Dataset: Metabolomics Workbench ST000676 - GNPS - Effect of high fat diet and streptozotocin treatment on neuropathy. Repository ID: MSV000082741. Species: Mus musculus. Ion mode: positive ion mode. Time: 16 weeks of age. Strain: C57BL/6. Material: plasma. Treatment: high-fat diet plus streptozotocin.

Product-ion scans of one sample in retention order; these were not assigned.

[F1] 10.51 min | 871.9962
263.2466, 43
264.2697, 114
313.2832, 62
369.3512, 1000
370.3525, 102
550.4924, 124
573.4799, 126
574.4841, 810
575.4868, 477
575.5160, 253
575.5303, 84
576.5251, 85
577.5099, 42
597.5120, 43
598.4663, 86
598.4926, 387
599.5045, 237
599.5244, 172
784.5534, 49
784.5956, 271
854.7086, 154
854.7344, 206
855.7609, 283

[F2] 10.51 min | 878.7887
576.5066, 23
577.5114, 80
578.5110, 117
579.5220, 100
580.5275, 76
581.5319, 47
602.5223, 23
603.5239, 70
604.5258, 108
605.5281, 71
606.5392, 10
720.5685, 10
843.7685, 6
861.7710, 20
861.8019, 11
878.7953, 1000

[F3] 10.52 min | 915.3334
609.8650, 84
610.8716, 538
611.8777, 561
612.8843, 403
613.8913, 180
614.8947, 30
915.3305, 1000

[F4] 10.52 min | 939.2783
264.2661, 8
589.5132, 10
590.5198, 10
591.5344, 11
591.5537, 8
592.5435, 7
602.5129, 5
603.5371, 10
610.8749, 11
611.8795, 17
612.8921, 9
613.8852, 7
617.5476, 8
634.6301, 6
634.6564, 13
639.5287, 26
640.5242, 10
640.5452, 8
641.5231, 8
642.5558, 10
651.5412, 15
652.5375, 14
879.7410, 21
903.8174, 8
920.8716, 57
921.7714, 14
921.8577, 15
921.8780, 8
922.7906, 37
936.2502, 6
939.2800, 1000

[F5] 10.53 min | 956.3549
59.0625, 34
956.3552, 1000

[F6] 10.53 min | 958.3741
59.0624, 34
88.1137, 7
102.1273, 41
610.8771, 8
955.2766, 7
956.7713, 10
958.3710, 1000

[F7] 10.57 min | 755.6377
59.0631, 148
82.9423, 17
161.1253, 16
328.2315, 13
369.3539, 109
614.5598, 18
640.6065, 18
695.5587, 14
696.5757, 213
696.6330, 10
697.6093, 10
719.5692, 31
719.6027, 10
753.2579, 15
755.6328, 1000

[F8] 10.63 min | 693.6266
369.3519, 295
370.3561, 882
371.3596, 1000
372.3632, 420
676.6026, 48
693.6285, 459

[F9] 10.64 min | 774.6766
60.0465, 16
102.0915, 345
102.1276, 125
161.1306, 17
344.1938, 16
345.1902, 19
369.3521, 279
470.4454, 33
695.5688, 26
774.6746, 1000

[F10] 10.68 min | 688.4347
367.3286, 51
369.3502, 1000
392.2875, 43
393.2865, 54
671.5131, 58
671.5630, 52

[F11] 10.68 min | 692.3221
369.3510, 458
370.3548, 1000
371.3588, 657
675.6008, 83

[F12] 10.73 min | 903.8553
575.5002, 91
576.5060, 158
577.5171, 57
578.5192, 104
601.5184, 322
602.5215, 608
603.5339, 582
604.5364, 1000
605.5499, 316
606.5524, 604
629.5490, 118
630.5529, 267
886.7937, 231
900.9341, 44

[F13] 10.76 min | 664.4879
259.2333, 41
369.3498, 1000
629.5226, 72
646.5919, 44
647.5594, 131
647.5936, 44

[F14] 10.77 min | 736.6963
88.0776, 182
88.1122, 1000
179.0009, 56
334.1882, 47
431.2711, 148
431.2977, 192
449.2968, 55
579.5272, 101
611.2512, 64
701.5737, 318
701.5965, 103
718.6058, 104

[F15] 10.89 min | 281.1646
149.0235, 552
150.0270, 766
151.0283, 1000
206.0879, 82
207.0910, 179
281.1653, 237

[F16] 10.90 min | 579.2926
301.1411, 1000
579.2889, 214

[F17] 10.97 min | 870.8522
579.5324, 66
580.5370, 313
581.5413, 757
582.5440, 1000
583.5462, 660

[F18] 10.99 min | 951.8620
102.1280, 1000
103.0869, 61
103.1312, 126
301.1411, 70

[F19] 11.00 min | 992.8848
102.0907, 638
143.1208, 92
144.0981, 953
144.1358, 96
579.5093, 103
844.9963, 50
867.8180, 126
871.8206, 50
874.7757, 76
933.2687, 104
957.8633, 220
957.9574, 176
975.7774, 89
975.8028, 53
975.8170, 80
975.8522, 53
975.9051, 133
975.9740, 356
976.0220, 80
992.8806, 1000

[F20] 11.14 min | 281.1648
123.0335, 41
149.0227, 578
150.0265, 826
151.0283, 1000
206.0895, 83
207.0910, 186
281.1649, 225

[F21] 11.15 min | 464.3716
74.0974, 909
301.1437, 101
301.1587, 44
343.0106, 61
343.0240, 59
391.2975, 50
429.3810, 52
431.0918, 153
447.1225, 198
464.3714, 1000

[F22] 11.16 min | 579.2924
301.1412, 1000
579.2944, 207

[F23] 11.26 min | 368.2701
88.1130, 1000
89.1158, 453
90.1196, 67
368.2702, 522

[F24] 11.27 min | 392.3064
149.0232, 1000
150.0262, 502
167.0332, 136
168.0369, 74
279.1597, 51
280.1625, 84

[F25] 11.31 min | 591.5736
71.0858, 11
201.0558, 6
309.0540, 6
309.3183, 9
413.2717, 19
465.9099, 9
531.1713, 9
548.0193, 10
574.3951, 12
574.4218, 29
591.5665, 1000

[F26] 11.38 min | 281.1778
149.0231, 570
150.0263, 800
151.0283, 1000
206.0893, 73
207.0911, 176

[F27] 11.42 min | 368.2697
88.1129, 1000
89.1158, 485
90.1193, 55
199.9642, 45
266.9784, 47
368.2679, 542

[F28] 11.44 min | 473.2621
59.0630, 178
88.1147, 29
102.1286, 35
128.9551, 21
161.0162, 15
172.9773, 33
195.0057, 99
195.0418, 17
301.1194, 16
301.1333, 18
301.1473, 35
302.1502, 21
322.9766, 16
357.1515, 11
358.8980, 23
368.9231, 18
378.9214, 12
396.9322, 30
410.9979, 25
412.9201, 25
413.2631, 200
414.2419, 19
414.2690, 169
438.9434, 25
456.0989, 26
473.2685, 1000

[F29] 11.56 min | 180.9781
54.9863, 183
98.9769, 1000
99.0440, 53
103.9485, 41
103.9567, 62
109.0736, 56
117.0592, 102
121.1244, 44
122.9432, 60
122.9796, 370
123.0426, 45
123.0927, 45
137.1038, 63
139.0878, 222
139.9687, 95
140.0000, 511
150.9841, 49
164.0833, 138
164.1419, 69
166.1479, 69
180.9791, 316

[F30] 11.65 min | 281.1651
149.0226, 562
150.0260, 815
151.0277, 1000
206.0883, 78
207.0909, 174
281.1651, 213

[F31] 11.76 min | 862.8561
533.5289, 16
535.5432, 47
561.5612, 183
563.5755, 397
589.5919, 191
591.6086, 40
780.5590, 21
845.8367, 26
862.8583, 1000

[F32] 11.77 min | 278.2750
121.0281, 43
149.0230, 1000
205.0852, 137

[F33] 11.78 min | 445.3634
97.1014, 14
139.0761, 70
139.1120, 15
149.0169, 22
151.0738, 18
165.0897, 24
167.0759, 16
167.1505, 15
185.1161, 82
186.1190, 79
193.0899, 29
202.9583, 14
217.1443, 14
220.9764, 21
235.1333, 16
259.1688, 15
289.2885, 64
297.2321, 14
298.2433, 21
301.1409, 68
307.2979, 61
315.2486, 25
316.2604, 30
333.0991, 33
341.0089, 37
362.9751, 18
385.1200, 23
385.3495, 29
389.3054, 16
399.3629, 50
409.3593, 15
417.3738, 75
427.3624, 43
428.3817, 225
429.0758, 33
445.3667, 1000

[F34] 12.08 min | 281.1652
121.0291, 42
149.0225, 560
150.0263, 812
151.0280, 1000
206.0885, 79
207.0912, 184
281.1656, 240

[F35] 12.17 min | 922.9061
579.5327, 58
593.5856, 142
607.5642, 111
621.6171, 1000
649.6474, 539
905.8880, 187
922.9119, 976

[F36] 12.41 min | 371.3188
59.0631, 130
88.1129, 96
101.0612, 57
111.0444, 89
129.0546, 282
147.0660, 87
164.9522, 60
166.9514, 296
241.1780, 74
244.9887, 57
259.1893, 106
266.9849, 138
268.9769, 1000
326.9955, 48
354.3719, 44
355.0712, 74
355.1088, 49
371.3170, 525

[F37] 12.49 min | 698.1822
521.1400, 96
594.1663, 150
638.1542, 1000
656.1697, 129
698.1769, 641
